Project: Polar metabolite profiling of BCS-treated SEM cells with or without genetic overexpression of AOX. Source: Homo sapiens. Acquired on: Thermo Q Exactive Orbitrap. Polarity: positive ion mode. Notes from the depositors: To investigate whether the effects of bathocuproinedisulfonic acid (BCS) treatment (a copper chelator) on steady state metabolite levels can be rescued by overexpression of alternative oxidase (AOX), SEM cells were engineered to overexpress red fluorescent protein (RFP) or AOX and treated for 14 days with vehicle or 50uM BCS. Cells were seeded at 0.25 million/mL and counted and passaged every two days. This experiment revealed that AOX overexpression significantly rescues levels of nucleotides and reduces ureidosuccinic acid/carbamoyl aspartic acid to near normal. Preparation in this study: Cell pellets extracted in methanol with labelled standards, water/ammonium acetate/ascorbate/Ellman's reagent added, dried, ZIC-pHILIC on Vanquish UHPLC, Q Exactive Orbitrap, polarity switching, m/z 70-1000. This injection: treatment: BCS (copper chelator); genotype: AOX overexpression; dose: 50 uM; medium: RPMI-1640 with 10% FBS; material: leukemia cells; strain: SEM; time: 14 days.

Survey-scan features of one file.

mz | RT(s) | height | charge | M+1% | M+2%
227.102 | 423 | 4.6e4 | - | - | -
184.060 | 423 | 4.6e4 | - | - | -
156.076 | 423 | 3.9e4 | - | - | -
653.099 | 425 | 3.6e5 | 1 | 38 | 17
205.118 | 425 | 3.4e5 | - | - | -
139.050 | 425 | 3.3e5 | - | - | -
754.976 | 425 | 3.2e5 | 1 | 38 | 31
776.959 | 425 | 3.0e5 | 1 | 33 | 22
559.994 | 425 | 2.6e5 | 1 | 31 | 46
164.091 | 425 | 1.9e5 | - | - | -
280.089 | 425 | 1.9e5 | - | - | -
203.102 | 425 | 1.8e5 | - | - | -
258.108 | 425 | 1.7e5 | - | - | -
228.097 | 425 | 1.5e5 | - | - | -
256.092 | 425 | 1.4e5 | - | - | -
208.063 | 425 | 1.1e5 | - | - | -
172.060 | 425 | 1.0e5 | - | - | -
413.006 | 425 | 9.9e4 | - | - | -
84.044 | 425 | 9.9e4 | - | - | -
230.113 | 425 | 8.4e4 | - | - | -
168.076 | 425 | 7.5e4 | - | - | -
173.092 | 425 | 7.4e4 | - | - | -
171.076 | 425 | 7.2e4 | - | - | -
202.071 | 425 | 6.7e4 | - | - | -
371.190 | 425 | 6.7e4 | - | - | -
129.066 | 425 | 6.4e4 | - | - | -
792.932 | 425 | 6.3e4 | - | - | -
126.055 | 425 | 5.7e4 | - | - | -
201.087 | 425 | 5.5e4 | - | - | -
198.087 | 425 | 5.2e4 | - | - | -
601.075 | 425 | 4.9e4 | - | - | -
196.096 | 425 | 4.6e4 | - | - | -
170.081 | 425 | 4.5e4 | - | - | -
187.071 | 425 | 4.1e4 | - | - | -
257.076 | 426 | 4.8e5 | 1 | 12 | -
319.019 | 426 | 4.4e5 | 1 | 16 | -
261.144 | 426 | 3.6e5 | - | - | -
176.037 | 426 | 3.0e5 | - | - | -
168.011 | 426 | 2.7e5 | - | - | -
217.117 | 426 | 2.6e5 | - | - | -
157.060 | 426 | 2.0e5 | - | - | -
158.027 | 426 | 1.8e5 | - | - | -
346.052 | 426 | 1.6e5 | - | - | -
205.081 | 426 | 1.4e5 | - | - | -
146.027 | 426 | 1.3e5 | - | - | -
368.998 | 426 | 1.1e5 | - | - | -
160.096 | 426 | 1.1e5 | - | - | -
162.076 | 426 | 9.9e4 | - | - | -
542.959 | 426 | 9.9e4 | - | - | -
258.097 | 426 | 8.0e4 | - | - | -
244.081 | 426 | 7.5e4 | - | - | -
217.081 | 426 | 5.6e4 | - | - | -
283.078 | 426 | 5.5e4 | - | - | -
188.091 | 426 | 5.5e4 | - | - | -
186.076 | 426 | 4.8e4 | - | - | -
284.133 | 426 | 4.3e4 | - | - | -
229.117 | 426 | 3.6e4 | - | - | -
112.039 | 426 | 3.4e4 | - | - | -
123.096 | 428 | 3.2e5 | - | - | -
538.003 | 428 | 2.9e5 | 1 | 22 | -
207.062 | 428 | 2.7e5 | - | - | -
187.107 | 428 | 2.6e5 | - | - | -
303.081 | 428 | 1.1e5 | - | - | -
222.097 | 428 | 9.2e4 | - | - | -
158.044 | 428 | 7.2e4 | - | - | -
127.050 | 428 | 7.1e4 | - | - | -
167.081 | 428 | 5.9e4 | - | - | -
159.076 | 428 | 5.8e4 | - | - | -
154.049 | 428 | 5.0e4 | - | - | -
324.038 | 428 | 4.7e4 | - | - | -
174.076 | 428 | 3.9e4 | - | - | -
224.076 | 428 | 3.8e4 | - | - | -
124.087 | 429 | 3.2e5 | - | - | -
176.992 | 429 | 1.1e5 | - | - | -
98.984 | 429 | 7.6e4 | - | - | -
234.096 | 429 | 7.5e4 | - | - | -
224.112 | 429 | 7.0e4 | - | - | -
76.088 | 429 | 6.8e4 | - | - | -
101.071 | 429 | 4.5e4 | - | - | -
189.123 | 429 | 4.5e4 | - | - | -
81.044 | 429 | 4.0e4 | - | - | -
160.133 | 431 | 4.7e5 | - | - | -
155.010 | 431 | 3.8e5 | - | - | -
270.073 | 431 | 2.5e5 | - | - | -
636.035 | 431 | 7.6e4 | - | - | -
396.965 | 431 | 6.5e4 | - | - | -
156.138 | 431 | 6.3e4 | - | - | -
519.001 | 431 | 6.2e4 | - | - | -
289.054 | 431 | 5.6e4 | - | - | -
277.136 | 431 | 5.1e4 | - | - | -
293.174 | 431 | 4.7e4 | - | - | -
121.081 | 432 | 4.7e5 | - | - | -
117.068 | 432 | 2.8e5 | - | - | -
418.959 | 432 | 2.7e5 | - | - | -
116.063 | 432 | 2.2e5 | - | - | -
71.068 | 432 | 1.6e5 | - | - | -
136.112 | 432 | 1.3e5 | - | - | -
280.161 | 432 | 7.8e4 | - | - | -
159.112 | 432 | 6.0e4 | - | - | -
174.112 | 432 | 5.8e4 | - | - | -
344.226 | 432 | 5.5e4 | - | - | -
438.376 | 432 | 5.4e4 | - | - | -
326.252 | 432 | 5.4e4 | - | - | -
261.242 | 432 | 5.2e4 | - | - | -
211.053 | 432 | 4.9e4 | - | - | -
284.196 | 432 | 4.7e4 | - | - | -
431.381 | 432 | 4.5e4 | - | - | -
252.122 | 432 | 4.4e4 | - | - | -
246.133 | 432 | 3.8e4 | - | - | -
481.112 | 434 | 1.7e5 | - | - | -
451.005 | 434 | 1.3e5 | - | - | -
157.170 | 434 | 1.1e5 | - | - | -
779.511 | 434 | 8.3e4 | - | - | -
169.122 | 434 | 6.9e4 | - | - | -
184.180 | 434 | 6.3e4 | - | - | -
442.097 | 434 | 6.2e4 | - | - | -
176.128 | 434 | 6.2e4 | - | - | -
403.303 | 434 | 5.9e4 | - | - | -
164.143 | 434 | 5.9e4 | - | - | -
199.133 | 434 | 5.7e4 | - | - | -
177.112 | 434 | 5.2e4 | - | - | -
221.138 | 434 | 5.1e4 | - | - | -
174.997 | 435 | 2.8e5 | - | - | -
122.079 | 435 | 2.1e5 | - | - | -
150.127 | 435 | 1.3e5 | - | - | -
610.178 | 435 | 1.2e5 | - | - | -
354.200 | 435 | 1.1e5 | - | - | -
312.113 | 435 | 7.9e4 | - | - | -
190.971 | 435 | 6.8e4 | - | - | -
137.096 | 435 | 6.0e4 | - | - | -
487.126 | 435 | 5.7e4 | - | - | -
276.194 | 435 | 5.3e4 | - | - | -
177.054 | 435 | 5.2e4 | - | - | -
158.165 | 435 | 4.9e4 | - | - | -
294.115 | 435 | 4.0e4 | - | - | -
230.139 | 435 | 3.9e4 | - | - | -
681.475 | 435 | 3.3e4 | - | - | -
116.038 | 437 | 3.0e5 | - | - | -
294.053 | 437 | 2.9e5 | 1 | 20 | -
116.061 | 437 | 2.0e5 | - | - | -
116.078 | 437 | 1.5e5 | - | - | -
293.195 | 437 | 1.1e5 | - | - | -
152.016 | 437 | 1.0e5 | - | - | -
359.252 | 437 | 9.9e4 | - | - | -
219.018 | 437 | 9.0e4 | - | - | -
452.320 | 437 | 8.3e4 | - | - | -
300.200 | 437 | 8.3e4 | - | - | -
309.040 | 437 | 7.2e4 | - | - | -
197.117 | 437 | 7.1e4 | - | - | -
236.998 | 437 | 7.0e4 | - | - | -
314.146 | 437 | 6.8e4 | - | - | -
178.107 | 437 | 5.3e4 | - | - | -
230.174 | 437 | 5.1e4 | - | - | -
267.195 | 437 | 4.8e4 | - | - | -
482.403 | 437 | 4.8e4 | - | - | -
237.195 | 437 | 4.6e4 | - | - | -
97.076 | 437 | 4.6e4 | - | - | -
248.169 | 437 | 4.6e4 | - | - | -
122.048 | 437 | 4.5e4 | - | - | -
165.091 | 437 | 4.4e4 | - | - | -
213.148 | 437 | 4.2e4 | - | - | -
127.111 | 437 | 4.2e4 | - | - | -
247.087 | 437 | 4.1e4 | - | - | -
143.106 | 437 | 3.3e4 | - | - | -
366.049 | 438 | 1.8e5 | - | - | -
121.087 | 438 | 1.7e5 | - | - | -
157.097 | 438 | 1.6e5 | - | - | -
176.091 | 438 | 1.4e5 | - | - | -
202.180 | 438 | 1.2e5 | - | - | -
778.507 | 438 | 1.1e5 | - | - | -
213.123 | 438 | 9.6e4 | - | - | -
506.345 | 438 | 8.4e4 | - | - | -
142.122 | 438 | 8.2e4 | - | - | -
611.178 | 438 | 7.8e4 | - | - | -
133.086 | 438 | 6.8e4 | - | - | -
227.200 | 438 | 6.2e4 | - | - | -
534.378 | 438 | 6.0e4 | - | - | -
294.226 | 438 | 5.8e4 | - | - | -
195.138 | 438 | 4.9e4 | - | - | -
87.091 | 440 | 1.7e5 | - | - | -
199.180 | 440 | 1.4e5 | - | - | -
120.055 | 440 | 1.4e5 | - | - | -
249.184 | 440 | 1.4e5 | - | - | -
321.127 | 440 | 1.1e5 | - | - | -
167.106 | 440 | 1.1e5 | - | - | -
228.231 | 440 | 8.8e4 | - | - | -
228.086 | 440 | 8.3e4 | - | - | -
244.093 | 440 | 8.0e4 | - | - | -
207.123 | 440 | 7.9e4 | - | - | -
358.366 | 440 | 7.7e4 | - | - | -
178.159 | 440 | 7.7e4 | - | - | -
147.091 | 440 | 7.7e4 | - | - | -
160.034 | 440 | 7.4e4 | - | - | -
163.111 | 440 | 6.5e4 | - | - | -
157.105 | 440 | 6.2e4 | - | - | -
71.085 | 440 | 5.2e4 | - | - | -
128.107 | 440 | 5.1e4 | - | - | -
114.055 | 440 | 4.8e4 | - | - | -
71.085 | 440 | 4.7e4 | - | - | -
147.080 | 440 | 4.6e4 | - | - | -
328.108 | 440 | 4.5e4 | - | - | -
197.153 | 440 | 4.3e4 | - | - | -
384.151 | 441 | 4.1e5 | - | - | -
327.157 | 441 | 3.2e5 | - | - | -
146.117 | 441 | 2.1e5 | - | - | -
356.121 | 441 | 1.3e5 | - | - | -
231.133 | 441 | 1.1e5 | - | - | -
501.388 | 441 | 1.1e5 | 1 | 48 | -
252.049 | 441 | 7.0e4 | - | - | -
537.165 | 441 | 6.3e4 | - | - | -
86.096 | 441 | 5.8e4 | - | - | -
328.010 | 441 | 5.7e4 | - | - | -
87.104 | 441 | 5.4e4 | - | - | -
103.955 | 441 | 5.2e4 | - | - | -
179.063 | 441 | 4.7e4 | - | - | -
180.102 | 441 | 4.5e4 | - | - | -
310.221 | 441 | 4.4e4 | - | - | -
179.091 | 441 | 3.5e4 | - | - | -
122.096 | 443 | 4.7e5 | 1 | 13 | -
158.092 | 443 | 1.6e5 | - | - | -
190.049 | 443 | 1.2e5 | - | - | -
116.082 | 443 | 1.1e5 | - | - | -
213.159 | 443 | 1.1e5 | - | - | -
684.194 | 443 | 8.8e4 | 1 | 62 | -
499.066 | 443 | 6.8e4 | - | - | -
188.128 | 443 | 6.7e4 | - | - | -
237.148 | 443 | 6.0e4 | - | - | -
368.262 | 443 | 6.0e4 | - | - | -
219.174 | 443 | 5.4e4 | - | - | -
281.139 | 443 | 5.1e4 | - | - | -
498.279 | 443 | 4.8e4 | - | - | -
482.114 | 443 | 4.7e4 | - | - | -
253.154 | 443 | 4.7e4 | - | - | -
270.115 | 443 | 4.3e4 | - | - | -
216.122 | 443 | 3.9e4 | - | - | -
187.180 | 444 | 1.6e5 | - | - | -
310.175 | 444 | 8.1e4 | - | - | -
323.107 | 444 | 7.6e4 | - | - | -
227.054 | 444 | 5.8e4 | - | - | -
249.169 | 444 | 5.7e4 | - | - | -
172.169 | 444 | 5.2e4 | - | - | -
94.065 | 444 | 4.9e4 | - | - | -
186.112 | 444 | 4.7e4 | - | - | -
291.252 | 444 | 4.6e4 | - | - | -
445.381 | 444 | 4.5e4 | - | - | -
258.169 | 444 | 4.1e4 | - | - | -
203.062 | 444 | 4.1e4 | - | - | -
199.096 | 444 | 4.0e4 | - | - | -
612.176 | 444 | 3.8e4 | - | - | -
152.047 | 446 | 5.0e5 | - | - | -
241.154 | 446 | 4.3e5 | 1 | 13 | -
285.057 | 446 | 3.8e5 | - | - | -
203.138 | 446 | 2.0e5 | - | - | -
117.077 | 446 | 1.4e5 | - | - | -
308.133 | 446 | 1.1e5 | - | - | -
456.160 | 446 | 8.4e4 | - | - | -
290.268 | 446 | 8.1e4 | - | - | -
183.101 | 446 | 7.9e4 | - | - | -
319.062 | 446 | 7.8e4 | - | - | -
222.112 | 446 | 7.7e4 | - | - | -
758.212 | 446 | 7.2e4 | - | - | -
367.047 | 446 | 6.1e4 | - | - | -
184.112 | 446 | 5.5e4 | - | - | -
307.112 | 446 | 5.2e4 | - | - | -
247.226 | 446 | 4.4e4 | - | - | -
261.060 | 446 | 4.3e4 | - | - | -
97.991 | 446 | 4.1e4 | - | - | -
448.348 | 446 | 4.1e4 | - | - | -
240.152 | 446 | 3.8e4 | - | - | -
391.126 | 446 | 3.2e4 | - | - | -
236.148 | 446 | 3.2e4 | - | - | -
101.107 | 447 | 1.4e5 | - | - | -
115.039 | 447 | 1.3e5 | - | - | -
152.128 | 447 | 5.2e4 | - | - | -
202.143 | 447 | 4.3e4 | - | - | -
170.027 | 447 | 4.3e4 | - | - | -
168.138 | 447 | 3.7e4 | - | - | -
343.293 | 447 | 3.5e4 | - | - | -
234.096 | 449 | 5.5e4 | - | - | -
152.107 | 449 | 3.5e4 | - | - | -
91.054 | 450 | 9.0e4 | - | - | -
301.030 | 450 | 6.7e4 | - | - | -
207.159 | 450 | 6.6e4 | - | - | -
431.382 | 450 | 6.0e4 | - | - | -
186.148 | 450 | 5.4e4 | - | - | -
126.091 | 450 | 3.8e4 | - | - | -
708.504 | 450 | 3.7e4 | - | - | -
336.324 | 450 | 3.3e4 | - | - | -
454.175 | 452 | 4.8e5 | - | - | -
147.044 | 452 | 4.1e5 | - | - | -
444.148 | 452 | 2.8e5 | 1 | 22 | -
189.123 | 452 | 2.5e5 | - | - | -
192.098 | 452 | 1.4e5 | - | - | -
389.118 | 452 | 1.2e5 | - | - | -
194.112 | 452 | 1.2e5 | - | - | -
129.091 | 452 | 8.9e4 | - | - | -
191.111 | 452 | 8.2e4 | - | - | -
137.059 | 452 | 7.3e4 | - | - | -
183.078 | 452 | 7.0e4 | - | - | -
114.072 | 452 | 4.8e4 | - | - | -
262.091 | 452 | 4.7e4 | - | - | -
252.008 | 452 | 4.4e4 | - | - | -
759.212 | 452 | 4.1e4 | - | - | -
145.086 | 452 | 4.0e4 | - | - | -
81.044 | 452 | 3.2e4 | - | - | -
119.049 | 453 | 4.5e5 | - | - | -
173.081 | 453 | 3.9e5 | - | - | -
144.096 | 453 | 2.5e5 | - | - | -
399.144 | 453 | 2.4e5 | - | - | -
155.070 | 453 | 1.1e5 | - | - | -
129.064 | 453 | 8.3e4 | - | - | -
118.065 | 453 | 7.6e4 | - | - | -
98.077 | 453 | 6.4e4 | - | - | -
182.089 | 453 | 6.1e4 | - | - | -
169.122 | 453 | 5.9e4 | - | - | -
188.091 | 453 | 5.9e4 | - | - | -
440.102 | 453 | 5.4e4 | - | - | -
236.072 | 453 | 4.8e4 | - | - | -
630.043 | 453 | 4.7e4 | - | - | -
315.122 | 453 | 4.6e4 | - | - | -
430.238 | 453 | 4.0e4 | - | - | -
270.102 | 453 | 3.9e4 | - | - | -
400.253 | 453 | 3.5e4 | - | - | -
190.102 | 453 | 3.5e4 | - | - | -
184.038 | 453 | 3.2e4 | - | - | -
256.092 | 455 | 2.8e5 | - | - | -
575.126 | 455 | 1.3e5 | - | - | -
192.120 | 455 | 5.5e4 | - | - | -
139.119 | 455 | 4.9e4 | - | - | -
237.196 | 455 | 4.2e4 | - | - | -
183.138 | 455 | 3.9e4 | - | - | -
132.065 | 455 | 3.7e4 | - | - | -
139.988 | 455 | 3.4e4 | - | - | -
786.156 | 456 | 1.9e5 | 1 | 28 | -
143.081 | 456 | 5.9e4 | - | - | -
136.105 | 456 | 3.6e4 | - | - | -
333.167 | 456 | 3.5e4 | - | - | -
128.070 | 458 | 4.9e5 | - | - | -
164.067 | 458 | 9.0e4 | - | - | -
200.058 | 458 | 4.8e4 | - | - | -
388.252 | 458 | 3.5e4 | - | - | -
253.154 | 458 | 3.4e4 | - | - | -
832.234 | 458 | 3.4e4 | - | - | -
210.100 | 458 | 3.2e4 | - | - | -
177.159 | 459 | 1.5e5 | - | - | -
229.154 | 459 | 1.1e5 | - | - | -
123.040 | 459 | 1.1e5 | - | - | -
146.081 | 459 | 1.1e5 | - | - | -
257.026 | 459 | 8.2e4 | - | - | -
170.081 | 459 | 6.3e4 | - | - | -
275.073 | 461 | 6.6e4 | - | - | -
159.149 | 461 | 3.6e4 | - | - | -
199.096 | 463 | 3.4e4 | - | - | -
462.145 | 463 | 3.1e4 | - | - | -
130.122 | 464 | 1.2e5 | - | - | -
179.128 | 464 | 4.2e4 | - | - | -
213.148 | 464 | 3.9e4 | - | - | -
383.215 | 464 | 3.8e4 | - | - | -
180.102 | 464 | 3.7e4 | - | - | -
224.058 | 466 | 6.5e4 | - | - | -
162.104 | 466 | 4.8e4 | - | - | -
121.086 | 466 | 3.2e4 | - | - | -
469.274 | 467 | 7.7e4 | - | - | -
261.120 | 467 | 5.8e4 | - | - | -
162.119 | 467 | 4.6e4 | - | - | -
212.149 | 467 | 3.7e4 | - | - | -
254.123 | 469 | 2.6e5 | - | - | -
236.013 | 469 | 6.7e4 | - | - | -
200.016 | 469 | 4.8e4 | - | - | -
230.113 | 469 | 4.0e4 | - | - | -
123.091 | 469 | 4.0e4 | - | - | -
280.102 | 469 | 3.7e4 | - | - | -
329.046 | 469 | 3.6e4 | - | - | -
141.066 | 469 | 3.3e4 | - | - | -
247.226 | 469 | 3.2e4 | - | - | -
180.086 | 469 | 3.1e4 | - | - | -
274.103 | 470 | 1.0e5 | - | - | -
203.052 | 470 | 4.9e4 | - | - | -
163.109 | 470 | 3.9e4 | - | - | -
597.969 | 470 | 3.6e4 | - | - | -
102.091 | 470 | 3.1e4 | - | - | -
336.022 | 472 | 2.7e5 | - | - | -
160.133 | 472 | 2.7e5 | - | - | -
124.087 | 472 | 1.6e5 | - | - | -
252.107 | 472 | 1.1e5 | - | - | -
304.050 | 472 | 7.4e4 | - | - | -
229.042 | 472 | 4.0e4 | - | - | -
415.007 | 472 | 3.7e4 | - | - | -
275.087 | 472 | 3.2e4 | - | - | -
283.174 | 472 | 3.2e4 | - | - | -
235.080 | 472 | 3.2e4 | - | - | -
114.128 | 472 | 3.1e4 | - | - | -
277.088 | 473 | 3.2e5 | - | - | -
89.034 | 473 | 1.9e5 | - | - | -
224.112 | 473 | 3.3e4 | - | - | -
144.102 | 475 | 1.4e5 | - | - | -
162.997 | 475 | 7.5e4 | - | - | -
192.086 | 476 | 1.0e5 | - | - | -
255.008 | 476 | 7.5e4 | - | - | -
202.082 | 476 | 6.4e4 | - | - | -
